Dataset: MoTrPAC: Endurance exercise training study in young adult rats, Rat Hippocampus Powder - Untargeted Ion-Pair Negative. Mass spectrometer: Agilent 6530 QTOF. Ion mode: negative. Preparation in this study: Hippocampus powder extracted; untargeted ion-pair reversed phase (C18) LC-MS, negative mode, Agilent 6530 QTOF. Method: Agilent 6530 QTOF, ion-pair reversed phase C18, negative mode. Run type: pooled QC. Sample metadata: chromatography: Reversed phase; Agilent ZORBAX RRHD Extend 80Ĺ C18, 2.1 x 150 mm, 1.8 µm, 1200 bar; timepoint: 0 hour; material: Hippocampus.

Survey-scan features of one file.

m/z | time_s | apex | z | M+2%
59.015 | 19 | 6.6e3 | - | -
936.986 | 61 | 1.6e4 | - | -
709.007 | 61 | 1.6e4 | - | -
854.987 | 61 | 1.5e4 | 1 | -
791.007 | 61 | 1.5e4 | - | -
1018.990 | 61 | 1.4e4 | - | -
873.006 | 61 | 1.3e4 | - | -
955.003 | 61 | 1.1e4 | - | -
806.978 | 61 | 1.0e4 | 1 | 47
724.983 | 61 | 8.5e3 | - | -
1021.026 | 61 | 6.6e3 | - | -
996.991 | 61 | 6.6e3 | - | -
726.977 | 61 | 5.6e3 | - | -
677.026 | 61 | 5.2e3 | - | -
1054.978 | 61 | 5.2e3 | - | -
1160.987 | 61 | 5.2e3 | - | -
1120.993 | 61 | 5.1e3 | - | -
1038.993 | 61 | 5.0e3 | - | -
1012.971 | 61 | 4.9e3 | 1 | 59
797.023 | 62 | 1.2e5 | 1 | -
879.024 | 62 | 8.6e4 | 1 | -
961.025 | 62 | 5.9e4 | 1 | -
1043.026 | 62 | 3.9e4 | 1 | 14
1125.025 | 62 | 2.6e4 | - | -
970.983 | 62 | 8.5e3 | 1 | 48
1034.966 | 62 | 8.2e3 | - | -
1182.992 | 62 | 8.0e3 | - | -
888.982 | 62 | 7.4e3 | 1 | 75
1134.980 | 62 | 6.0e3 | - | -
759.026 | 62 | 5.3e3 | - | -
1050.936 | 62 | 5.2e3 | - | -
633.021 | 63 | 1.9e5 | 1 | 5
551.020 | 63 | 1.9e5 | 1 | -
715.022 | 63 | 1.8e5 | 1 | -
469.022 | 63 | 1.4e5 | 1 | 4
387.018 | 63 | 1.3e5 | 1 | 3
814.998 | 63 | 2.2e4 | 1 | -
896.999 | 63 | 1.9e4 | - | -
1142.003 | 63 | 1.7e4 | 1 | 20
724.978 | 63 | 6.1e3 | - | -
1149.987 | 63 | 5.4e3 | - | -
1190.489 | 63 | 5.3e3 | 1 | -
59.014 | 64 | 1.1e4 | - | -
305.016 | 65 | 8.3e4 | - | -
732.996 | 65 | 2.7e4 | - | -
486.993 | 65 | 9.8e3 | - | -
1083.966 | 65 | 5.4e3 | - | -
993.477 | 65 | 5.0e3 | - | -
1008.954 | 66 | 6.4e4 | 1 | 28
1090.955 | 66 | 5.4e4 | 1 | 30
860.924 | 66 | 1.6e4 | - | -
778.922 | 66 | 1.4e4 | - | -
1164.969 | 66 | 1.1e4 | 1 | -
1108.930 | 66 | 9.1e3 | - | -
1131.958 | 66 | 6.4e3 | - | -
1040.903 | 66 | 6.3e3 | - | -
516.943 | 66 | 6.1e3 | - | -
1034.480 | 66 | 5.8e3 | - | -
731.006 | 67 | 2.1e5 | - | -
649.004 | 67 | 2.0e5 | 1 | -
567.001 | 67 | 1.7e5 | 1 | 11
746.980 | 67 | 1.4e5 | 1 | -
828.982 | 67 | 1.3e5 | 1 | 21
910.985 | 67 | 1.2e5 | 1 | -
664.978 | 67 | 1.1e5 | 1 | 19
992.987 | 67 | 1.0e5 | 1 | -
1074.989 | 67 | 8.2e4 | 1 | -
141.015 | 67 | 7.7e4 | 1 | -
582.975 | 67 | 7.0e4 | 1 | -
926.959 | 67 | 6.2e4 | 1 | 27
1156.991 | 67 | 6.0e4 | 1 | 24
844.956 | 67 | 5.5e4 | 1 | 32
402.997 | 67 | 5.3e4 | - | -
762.954 | 67 | 4.9e4 | 1 | 31
1172.966 | 67 | 4.2e4 | 1 | 33
680.951 | 67 | 3.7e4 | 1 | 22
500.973 | 67 | 3.0e4 | - | -
1024.936 | 67 | 2.3e4 | - | -
1106.937 | 67 | 2.2e4 | - | -
1188.941 | 67 | 2.0e4 | - | -
598.949 | 67 | 1.8e4 | - | -
320.994 | 67 | 1.7e4 | 1 | -
418.971 | 67 | 1.4e4 | - | -
1123.972 | 67 | 9.8e3 | 2 | -
1115.991 | 67 | 9.3e3 | 2 | -
1067.004 | 67 | 8.9e3 | - | -
696.921 | 67 | 8.3e3 | - | -
1197.994 | 67 | 7.8e3 | - | -
943.997 | 67 | 7.7e3 | - | -
1157.495 | 67 | 7.6e3 | - | -
1122.913 | 67 | 7.5e3 | - | -
1132.957 | 67 | 7.3e3 | 1 | -
944.932 | 67 | 7.1e3 | - | -
1082.978 | 67 | 6.9e3 | - | -
1000.976 | 67 | 6.0e3 | - | -
600.949 | 67 | 5.4e3 | - | -
958.907 | 67 | 5.4e3 | - | -
1067.506 | 67 | 5.4e3 | - | -
749.983 | 67 | 5.2e3 | - | -
551.028 | 68 | 1.9e5 | 1 | -
813.009 | 68 | 1.6e5 | 1 | -
387.023 | 68 | 1.3e5 | 1 | -
895.011 | 68 | 1.3e5 | - | -
977.013 | 68 | 1.0e5 | - | -
1059.015 | 68 | 7.1e4 | 1 | -
1141.017 | 68 | 5.0e4 | - | -
470.028 | 68 | 1.9e4 | 1 | -
486.999 | 68 | 9.2e3 | - | -
404.997 | 68 | 5.5e3 | - | -
1150.005 | 68 | 5.3e3 | - | -
633.030 | 69 | 1.9e5 | 1 | 5
715.032 | 69 | 1.9e5 | 1 | -
797.034 | 69 | 1.3e5 | 1 | -
879.036 | 69 | 9.5e4 | 1 | -
961.039 | 69 | 6.6e4 | 1 | -
1043.040 | 69 | 4.5e4 | 1 | -
1125.042 | 69 | 2.9e4 | 1 | -
937.002 | 69 | 1.4e4 | - | -
1019.005 | 69 | 1.2e4 | 1 | -
1101.005 | 69 | 1.1e4 | - | -
1034.980 | 69 | 9.0e3 | - | -
952.976 | 69 | 7.9e3 | - | -
772.991 | 70 | 2.6e4 | - | -
854.994 | 70 | 2.5e4 | 1 | -
675.017 | 70 | 2.4e4 | - | -
757.018 | 70 | 2.4e4 | - | -
690.990 | 70 | 2.2e4 | - | -
593.015 | 70 | 2.0e4 | - | -
921.022 | 70 | 1.6e4 | - | -
608.989 | 70 | 1.6e4 | - | -
1003.022 | 70 | 1.4e4 | - | -
1183.002 | 70 | 1.4e4 | - | -
870.966 | 70 | 1.3e4 | - | -
788.966 | 70 | 1.2e4 | - | -
701.014 | 70 | 6.2e3 | - | -
619.012 | 70 | 5.7e3 | - | -
537.010 | 70 | 5.7e3 | - | -
1117.983 | 70 | 5.2e3 | - | -
759.033 | 70 | 5.1e3 | - | -
511.013 | 71 | 1.6e4 | - | -
526.987 | 71 | 1.2e4 | - | -
627.012 | 71 | 7.6e3 | - | -
347.009 | 71 | 7.3e3 | - | -
463.008 | 71 | 6.9e3 | - | -
642.987 | 71 | 6.2e3 | - | -
644.984 | 71 | 6.0e3 | - | -
545.010 | 71 | 5.3e3 | - | -
726.984 | 71 | 5.1e3 | - | -
242.080 | 74 | 7.5e3 | - | -
145.062 | 75 | 2.9e4 | 1 | -
402.164 | 75 | 2.4e4 | 1 | -
638.212 | 75 | 2.2e4 | 1 | 9
316.117 | 75 | 1.2e4 | 1 | -
895.315 | 75 | 6.9e3 | 1 | -
659.267 | 75 | 6.0e3 | 1 | -
573.219 | 75 | 5.3e3 | 1 | -
381.110 | 76 | 8.6e4 | 1 | 7
631.139 | 76 | 4.0e4 | 1 | 18
756.153 | 76 | 2.9e4 | 1 | 23
506.124 | 76 | 2.2e4 | - | -
763.226 | 76 | 2.0e4 | 1 | 19
888.241 | 76 | 1.5e4 | - | -
1006.182 | 76 | 1.2e4 | 1 | 36
1013.255 | 76 | 1.1e4 | 1 | 36
1138.269 | 76 | 7.8e3 | - | -
214.049 | 76 | 5.4e3 | - | -
271.004 | 76 | 5.0e3 | - | -
124.007 | 77 | 6.8e4 | 1 | 4
249.022 | 77 | 2.4e4 | 1 | 9
499.052 | 77 | 2.4e4 | 1 | 18
881.168 | 77 | 1.9e4 | 1 | 27
624.065 | 77 | 1.5e4 | 1 | 27
749.080 | 77 | 1.5e4 | - | -
874.095 | 77 | 1.1e4 | 1 | 35
1131.195 | 77 | 9.5e3 | 1 | 37
999.109 | 77 | 6.2e3 | - | -
432.129 | 78 | 8.5e3 | 1 | 12
630.120 | 78 | 7.0e3 | - | -
79.958 | 78 | 6.6e3 | - | -
637.194 | 78 | 5.2e3 | - | -
661.105 | 78 | 4.9e3 | - | -
286.060 | 79 | 1.6e4 | 1 | -
278.981 | 79 | 1.6e4 | 1 | -
411.075 | 79 | 8.4e3 | - | -
367.106 | 80 | 3.5e4 | 1 | -
366.109 | 80 | 9.6e3 | - | -
242.079 | 85 | 5.0e3 | - | -
140.012 | 86 | 5.9e3 | - | -
116.072 | 87 | 5.5e3 | - | -
980.017 | 99 | 2.1e5 | 1 | 5
1037.931 | 99 | 3.9e4 | 1 | 10
982.994 | 99 | 1.1e4 | - | -
955.972 | 99 | 9.2e3 | 1 | 9
1051.946 | 99 | 6.9e3 | 1 | -
1045.008 | 99 | 4.9e3 | - | -
463.012 | 120 | 5.7e3 | - | -
217.003 | 123 | 6.2e3 | - | -
556.971 | 126 | 5.2e3 | - | -
180.067 | 133 | 9.2e3 | 1 | -
151.026 | 137 | 8.9e3 | - | -
130.088 | 143 | 5.4e3 | - | -
283.164 | 144 | 8.3e3 | 1 | -
396.139 | 144 | 6.7e3 | - | -
436.242 | 144 | 6.6e3 | 1 | -
441.153 | 144 | 6.6e3 | 1 | -
365.169 | 144 | 6.3e3 | - | -
359.150 | 144 | 5.7e3 | - | -
518.246 | 144 | 5.5e3 | - | -
430.223 | 144 | 5.3e3 | - | -
243.062 | 145 | 1.7e4 | 1 | -
374.157 | 145 | 1.5e4 | 1 | -
380.177 | 145 | 5.9e3 | - | -
447.173 | 145 | 5.4e3 | - | -
116.929 | 147 | 2.7e4 | - | -
130.944 | 147 | 7.1e3 | - | -
487.131 | 149 | 5.4e3 | 1 | -
158.939 | 218 | 8.2e3 | - | -
245.971 | 225 | 5.1e3 | - | -
146.046 | 227 | 1.4e4 | 1 | -
165.005 | 271 | 5.5e3 | - | -
158.939 | 287 | 1.1e4 | - | -
547.121 | 302 | 9.7e3 | 1 | 9
487.100 | 302 | 8.0e3 | 1 | -
980.017 | 303 | 1.3e5 | 1 | 4
1037.931 | 303 | 1.8e4 | 1 | 11
1079.941 | 303 | 9.2e3 | 1 | -
1051.945 | 303 | 8.0e3 | - | -
445.053 | 319 | 5.9e3 | - | -
648.200 | 331 | 1.8e4 | 1 | -
648.199 | 341 | 4.5e4 | 1 | 9
440.106 | 343 | 6.3e3 | 1 | -
134.047 | 343 | 5.7e3 | - | -
439.043 | 343 | 5.0e3 | 1 | -
59.014 | 351 | 5.0e3 | - | -
310.202 | 351 | 4.9e3 | - | -
96.970 | 358 | 1.5e4 | - | -
194.946 | 358 | 1.5e4 | - | -
292.923 | 358 | 1.1e4 | - | -
176.936 | 358 | 5.2e3 | - | -
136.892 | 361 | 1.0e4 | - | -
134.895 | 362 | 2.9e4 | - | -
955.972 | 377 | 1.1e4 | 1 | -
1010.028 | 385 | 8.4e3 | 1 | 7
419.049 | 388 | 6.1e3 | 1 | -
203.083 | 399 | 8.3e3 | 1 | 17
116.929 | 400 | 8.4e3 | - | -
130.945 | 402 | 7.6e3 | 1 | -
557.113 | 409 | 7.0e3 | 1 | -
103.040 | 409 | 6.1e3 | - | -
387.058 | 409 | 5.2e3 | - | -
475.111 | 410 | 1.0e4 | - | -
229.070 | 410 | 9.8e3 | 1 | -
431.085 | 410 | 9.5e3 | - | -
493.084 | 410 | 6.7e3 | - | -
355.099 | 410 | 6.6e3 | - | -
481.128 | 410 | 6.3e3 | 1 | -
349.081 | 410 | 6.3e3 | 1 | -
389.036 | 410 | 6.2e3 | - | -
437.102 | 410 | 5.2e3 | 1 | -
601.140 | 410 | 4.9e3 | 1 | -
490.112 | 432 | 5.7e3 | 1 | -
662.103 | 433 | 2.4e5 | 1 | 6
540.054 | 433 | 1.3e5 | 1 | 5
744.105 | 433 | 3.0e4 | 1 | 7
468.130 | 433 | 2.6e4 | 1 | 6
684.084 | 433 | 2.4e4 | 1 | 7
993.657 | 433 | 2.0e4 | 2 | -
760.075 | 433 | 1.5e4 | 1 | -
644.039 | 433 | 1.2e4 | 1 | 11
1004.649 | 433 | 1.1e4 | 2 | -
562.036 | 433 | 1.1e4 | 1 | 7
720.056 | 433 | 9.3e3 | 1 | 38
762.029 | 433 | 8.7e3 | 1 | 19
662.603 | 433 | 7.0e3 | - | -
116.929 | 433 | 6.4e3 | - | -
747.080 | 433 | 5.5e3 | 1 | -
725.098 | 433 | 5.3e3 | 1 | 18
1015.638 | 433 | 5.0e3 | 2 | -
726.042 | 434 | 5.7e3 | 1 | -
146.966 | 440 | 1.2e4 | - | -
130.944 | 458 | 9.7e3 | - | -
587.003 | 461 | 5.4e3 | 1 | -
422.998 | 464 | 7.9e3 | - | -
505.000 | 465 | 7.3e3 | 1 | -
463.012 | 466 | 6.0e3 | 1 | -
82.955 | 472 | 1.3e5 | - | -
84.952 | 472 | 4.6e4 | - | -
166.916 | 472 | 1.0e4 | - | -
168.913 | 472 | 6.7e3 | - | -
1003.957 | 472 | 6.1e3 | 1 | 36
115.921 | 472 | 5.0e3 | - | -
647.065 | 476 | 1.4e4 | 1 | 5
323.029 | 476 | 1.0e4 | 1 | -
408.006 | 476 | 6.2e3 | 1 | -
982.991 | 494 | 1.2e5 | 1 | 4
980.016 | 494 | 8.3e4 | 1 | 6
1051.947 | 494 | 6.6e3 | 1 | -
708.138 | 513 | 1.1e4 | 1 | -
445.981 | 513 | 8.4e3 | 1 | -
1078.134 | 513 | 5.0e3 | 1 | 23
693.119 | 514 | 2.4e5 | 1 | 7
346.056 | 514 | 1.1e5 | 1 | 2
1040.182 | 514 | 5.9e4 | 1 | 15
1062.163 | 514 | 4.7e4 | 1 | 13
715.100 | 514 | 4.7e4 | 1 | 7
1084.145 | 514 | 2.5e4 | 1 | 15
565.166 | 514 | 7.9e3 | 1 | -
1169.123 | 514 | 7.1e3 | 1 | 17
510.062 | 514 | 7.0e3 | 1 | -
737.083 | 514 | 6.2e3 | 1 | 10
431.034 | 515 | 2.2e4 | 1 | 3
428.059 | 515 | 2.2e4 | 1 | 4
800.078 | 515 | 9.9e3 | 1 | 12
146.966 | 515 | 9.1e3 | - | -
516.011 | 515 | 5.9e3 | 1 | -
513.036 | 515 | 5.1e3 | - | -
532.043 | 516 | 5.2e3 | 1 | -
711.070 | 544 | 6.0e3 | 1 | 22
611.146 | 545 | 6.3e5 | 1 | 14
633.127 | 545 | 9.7e4 | 1 | 14
649.094 | 545 | 6.2e3 | 1 | 18
655.109 | 546 | 2.2e4 | 1 | 14
773.198 | 547 | 3.6e4 | 1 | 20
795.180 | 547 | 9.8e3 | 1 | 18
554.123 | 548 | 2.1e4 | 1 | 16
714.113 | 554 | 1.2e4 | 1 | 12
651.117 | 554 | 7.4e3 | 1 | -
629.135 | 555 | 6.6e4 | 1 | 7
613.141 | 560 | 1.0e4 | 1 | -
604.070 | 561 | 5.2e3 | - | -
672.007 | 562 | 7.4e3 | 1 | 8
587.030 | 563 | 3.2e4 | 1 | 6
1153.084 | 563 | 1.2e4 | 1 | 13
1131.102 | 563 | 1.1e4 | 1 | 13
1175.067 | 563 | 9.1e3 | 1 | 14
565.048 | 564 | 2.0e5 | 1 | 5
1194.110 | 564 | 3.9e4 | 1 | 14
650.034 | 564 | 5.1e3 | 1 | -
606.075 | 565 | 7.0e5 | 1 | 6
628.056 | 565 | 9.6e4 | 1 | 5
1172.128 | 565 | 3.7e4 | 1 | 14
713.034 | 565 | 1.6e4 | 1 | 9
691.051 | 565 | 9.7e3 | 1 | 8
710.060 | 565 | 6.6e3 | 1 | -
798.011 | 567 | 5.2e3 | 1 | -
588.075 | 573 | 5.8e3 | 1 | -
643.042 | 579 | 6.4e3 | 1 | -
558.065 | 580 | 4.6e4 | 1 | 6
580.046 | 581 | 6.0e3 | 1 | 11
61.989 | 586 | 1.1e4 | - | -
742.068 | 588 | 1.9e4 | 1 | 8
664.117 | 593 | 2.8e4 | 1 | 5
426.022 | 596 | 2.7e4 | 1 | 5
875.034 | 596 | 6.4e3 | 1 | -
853.052 | 596 | 5.1e3 | 1 | -
511.000 | 597 | 7.5e3 | 1 | -
662.157 | 605 | 6.5e3 | 1 | 20
691.276 | 634 | 4.3e4 | 1 | 12
408.130 | 634 | 3.2e4 | 1 | 6
345.135 | 634 | 2.2e4 | 1 | -
713.258 | 634 | 2.1e4 | 1 | 13
430.112 | 634 | 1.7e4 | 1 | -
427.137 | 634 | 1.3e4 | 1 | -
795.261 | 634 | 1.2e4 | 1 | 13
798.236 | 634 | 1.1e4 | 1 | -
445.060 | 634 | 1.1e4 | 1 | -
1081.382 | 634 | 8.7e3 | 1 | 29
883.213 | 634 | 5.5e3 | 1 | 21
600.067 | 634 | 5.0e3 | 1 | -
146.966 | 635 | 1.5e4 | - | -
515.090 | 635 | 6.5e3 | 1 | -
509.141 | 636 | 5.8e3 | 1 | -
579.027 | 639 | 5.6e3 | 1 | 12
784.151 | 645 | 9.4e3 | 1 | -
744.084 | 654 | 6.4e3 | - | -
130.944 | 672 | 1.8e4 | - | -
124.984 | 673 | 2.9e4 | - | -
178.977 | 673 | 6.1e3 | - | -
327.196 | 674 | 7.7e3 | 1 | -
1071.174 | 677 | 6.1e3 | 1 | 25
326.193 | 678 | 4.5e4 | - | -
132.924 | 680 | 6.7e3 | - | -
766.108 | 682 | 8.8e3 | 1 | 11
982.992 | 685 | 1.9e5 | 1 | 4
980.017 | 685 | 1.6e5 | 1 | 5
366.265 | 692 | 7.2e3 | 1 | -
372.214 | 692 | 6.5e3 | 1 | -
212.979 | 700 | 1.1e4 | - | -
201.023 | 706 | 5.1e3 | - | -
399.323 | 710 | 1.3e4 | 1 | -
402.298 | 710 | 1.1e4 | 1 | -
339.302 | 710 | 6.5e3 | 1 | -
943.997 | 720 | 4.9e3 | 2 | -
463.013 | 728 | 5.4e3 | 1 | -
356.171 | 790 | 7.6e3 | 1 | -
293.176 | 790 | 7.5e3 | 1 | -
378.153 | 790 | 6.6e3 | - | -
514.285 | 807 | 2.1e4 | 1 | 8
599.262 | 807 | 4.9e3 | 1 | -
473.218 | 809 | 3.6e4 | 1 | 5
